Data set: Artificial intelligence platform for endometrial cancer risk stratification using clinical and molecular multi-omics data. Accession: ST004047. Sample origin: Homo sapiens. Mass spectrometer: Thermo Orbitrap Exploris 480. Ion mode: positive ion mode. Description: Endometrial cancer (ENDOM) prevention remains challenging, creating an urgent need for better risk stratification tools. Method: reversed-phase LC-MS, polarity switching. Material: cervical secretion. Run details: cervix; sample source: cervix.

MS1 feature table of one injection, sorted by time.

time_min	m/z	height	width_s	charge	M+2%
5.15	586.206	8.4e5	3	-	-
5.15	605.716	8.0e5	5	-	-
5.15	709.444	6.4e5	11	-	-
5.15	583.367	5.0e5	4	-	-
5.15	579.366	5.0e5	6	-	-
5.15	590.773	4.7e5	5	-	-
5.16	532.351	2.9e6	3	2	-
5.16	608.218	2.1e6	3	3	-
5.16	117.091	2.1e6	7	-	-
5.16	735.463	1.8e6	4	-	-
5.16	708.845	1.7e6	3	-	-
5.16	709.046	1.7e6	3	-	-
5.16	735.261	1.6e6	4	-	-
5.16	717.852	1.5e6	2	-	-
5.16	700.241	1.5e6	3	-	-
5.16	600.882	1.4e6	4	3	-
5.16	615.388	1.4e6	5	3	-
5.16	700.441	1.3e6	5	-	-
5.16	586.372	1.3e6	3	-	-
5.16	717.651	1.2e6	4	-	-
5.16	699.639	1.2e6	3	-	-
5.16	608.051	1.2e6	3	2	-
5.16	601.048	1.1e6	3	-	-
5.16	72.081	1.1e6	72	-	-
5.16	726.657	1.1e6	3	-	-
5.16	233.175	1.0e6	7	-	-
5.16	571.530	1.0e6	3	3	-
5.16	726.054	9.4e5	4	-	-
5.16	495.221	7.4e5	3	-	-
5.16	870.543	7.2e5	3	-	-
5.16	123.080	5.9e5	15	-	-
5.16	549.349	5.6e5	9	-	-
5.16	1080.542	5.5e5	5	-	-
5.16	642.404	5.4e5	3	-	-
5.16	620.056	4.3e5	6	-	-
5.16	202.092	3.5e5	33	-	-
5.16	542.346	3.4e5	4	-	-
5.17	554.364	3.0e6	3	-	-
5.17	321.131	2.6e6	5	-	-
5.17	622.894	2.2e6	2	1	-
5.17	735.061	2.0e6	3	-	-
5.17	630.231	1.9e6	3	3	-
5.17	726.456	1.5e6	4	-	-
5.17	615.556	1.3e6	3	3	-
5.17	224.126	1.3e6	3	-	-
5.17	184.133	1.3e6	3	-	-
5.17	630.065	1.2e6	3	3	-
5.17	623.229	1.2e6	3	-	-
5.17	90.091	1.1e6	45	-	-
5.17	637.569	1.1e6	3	3	-
5.17	752.469	1.0e6	4	1	-
5.17	593.710	1.0e6	5	-	-
5.17	622.727	8.7e5	5	3	-
5.17	761.276	8.7e5	5	-	-
5.17	654.410	6.4e5	5	-	-
5.17	936.578	5.4e5	5	-	-
5.17	722.451	5.0e5	5	-	-
5.17	741.464	4.7e5	6	-	-
5.18	576.378	2.7e6	4	2	-
5.18	637.736	2.0e6	3	-	-
5.18	644.907	1.9e6	3	-	-
5.18	659.582	1.8e6	3	-	-
5.18	779.288	1.7e6	2	-	-
5.18	652.245	1.7e6	3	3	-
5.18	761.475	1.6e6	5	-	-
5.18	645.075	1.5e6	4	-	-
5.18	752.872	1.5e6	3	-	-
5.18	659.750	1.5e6	4	-	-
5.18	770.281	1.5e6	4	-	-
5.18	666.920	1.4e6	6	-	-
5.18	761.878	1.3e6	5	-	-
5.18	708.444	1.3e6	6	-	-
5.18	752.671	1.2e6	4	-	-
5.18	770.481	1.1e6	7	-	-
5.18	753.072	9.4e5	4	-	-
5.18	787.891	8.8e5	3	-	-
5.18	779.087	7.7e5	3	-	-
5.18	686.430	6.4e5	3	-	-
5.18	568.362	5.5e5	6	-	-
5.18	627.394	5.4e5	4	-	-
5.18	616.386	4.9e5	5	-	-
5.18	810.907	4.9e5	5	-	-
5.18	1080.877	4.4e5	4	-	-
5.19	598.391	3.1e6	3	2	-
5.19	688.933	1.5e6	3	-	-
5.19	674.257	1.4e6	4	3	-
5.19	674.091	1.3e6	3	3	-
5.19	667.088	1.2e6	5	-	-
5.19	645.241	1.1e6	3	-	-
5.19	681.595	1.1e6	4	3	-
5.19	779.487	1.1e6	4	-	-
5.19	814.507	1.0e6	8	-	-
5.19	652.077	9.2e5	7	-	-
5.19	805.500	8.6e5	7	-	-
5.19	574.365	7.4e5	5	-	-
5.19	770.683	5.8e5	4	-	-
5.19	682.097	5.2e5	3	-	-
5.19	135.080	4.2e5	4	-	-
5.20	711.113	2.0e6	3	-	-
5.20	696.270	1.7e6	3	2	-
5.20	681.762	1.7e6	3	-	-
5.20	703.943	1.4e6	3	-	-
5.20	593.376	1.3e6	6	-	-
5.20	593.091	1.2e6	3	-	-
5.20	605.813	1.2e6	4	-	-
5.20	624.681	1.0e6	4	-	-
5.20	160.045	1.0e6	103	-	-
5.20	599.378	9.5e5	6	-	-
5.20	688.766	9.3e5	4	3	-
5.20	76.039	8.2e5	45	-	-
5.20	823.314	7.5e5	4	-	-
5.20	814.306	7.2e5	4	-	-
5.20	696.936	6.6e5	3	-	-
5.20	605.956	6.4e5	3	-	-
5.20	255.157	6.4e5	3	-	-
5.20	568.860	6.3e5	6	-	-
5.20	574.510	6.2e5	3	-	-
5.20	580.370	6.1e5	4	-	-
5.20	74.096	5.6e5	16	-	-
5.20	107.967	4.0e5	17	-	-
5.20	679.225	3.7e5	3	-	-
5.21	664.429	2.9e6	4	2	-
5.21	642.417	2.6e6	3	2	-
5.21	718.450	1.9e6	3	-	-
5.21	158.154	1.9e6	55	-	-
5.21	630.971	1.6e6	2	-	-
5.21	725.789	1.4e6	5	-	-
5.21	711.279	1.3e6	3	-	-
5.21	732.958	1.3e6	5	3	-
5.21	624.539	1.2e6	3	-	-
5.21	725.622	1.2e6	4	3	-
5.21	703.775	1.1e6	4	-	-
5.21	623.394	1.1e6	5	1	72
5.21	696.104	9.9e5	3	-	-
5.21	292.181	8.6e5	3	-	-
5.21	590.874	7.8e5	7	-	-
5.21	606.099	7.5e5	3	-	-
5.21	726.124	6.8e5	3	-	-
5.21	849.527	5.3e5	4	-	-
5.22	637.401	1.8e6	11	-	-
5.22	755.139	1.5e6	4	-	-
5.22	747.969	1.3e6	3	-	-
5.22	733.127	1.2e6	5	-	-
5.22	762.477	1.1e6	6	-	-
5.22	740.296	1.1e6	5	3	-
5.22	649.839	1.1e6	3	-	-
5.22	662.274	1.1e6	3	-	-
5.22	718.284	1.0e6	3	3	-
5.22	754.971	9.8e5	4	3	-
5.22	587.371	6.6e5	10	-	-
5.22	611.385	6.1e5	4	-	-
5.22	797.497	6.0e5	3	-	-
5.22	646.403	4.0e5	8	-	-
5.24	686.441	2.1e6	5	2	-
5.24	708.455	2.0e6	3	2	-
5.24	492.990	1.8e6	4	3	-
5.24	478.315	1.3e6	3	-	-
5.24	463.640	1.2e6	3	3	-
5.24	656.128	1.1e6	4	-	-
5.24	791.994	9.5e5	3	-	-
5.24	769.814	8.3e5	5	-	-
5.24	762.311	8.0e5	3	2	-
5.24	687.718	7.9e5	3	-	-
5.24	655.985	7.8e5	5	-	-
5.24	918.229	7.8e5	5	-	-
5.24	806.670	7.5e5	3	-	-
5.24	748.136	6.5e5	3	-	-
5.24	672.420	5.8e5	4	-	-
5.24	83.536	5.6e5	20	-	-
5.25	730.467	2.0e6	3	-	-
5.25	706.587	1.7e6	2	-	-
5.25	662.418	1.3e6	7	-	-
5.25	675.139	1.2e6	4	-	-
5.25	806.502	1.1e6	7	-	-
5.25	603.883	1.1e6	5	-	-
5.25	656.272	1.0e6	3	-	-
5.25	687.575	8.9e5	3	-	-
5.25	776.982	8.3e5	5	3	-
5.25	799.333	7.6e5	5	-	-
5.25	668.707	7.4e5	3	-	-
5.25	668.851	6.8e5	5	-	-
5.25	777.483	6.5e5	11	-	-
5.26	192.102	3.1e6	3	-	-
5.26	522.341	2.5e6	3	3	-
5.26	774.494	2.3e6	3	2	-
5.26	507.666	2.2e6	4	3	-
5.26	647.909	1.3e6	5	-	-
5.26	752.983	1.3e6	5	-	-
5.26	653.538	1.2e6	5	-	-
5.26	738.031	1.2e6	3	-	-
5.26	737.892	1.1e6	3	-	-
5.26	700.154	1.0e6	4	-	-
5.26	693.721	9.4e5	3	-	-
5.26	712.877	7.6e5	3	-	-
5.26	700.011	7.6e5	3	-	-
5.26	631.523	6.7e5	3	-	-
5.26	643.261	5.2e5	3	-	-
5.26	689.931	4.8e5	6	-	-
5.27	551.692	4.0e6	3	3	-
5.27	537.016	3.1e6	4	3	-
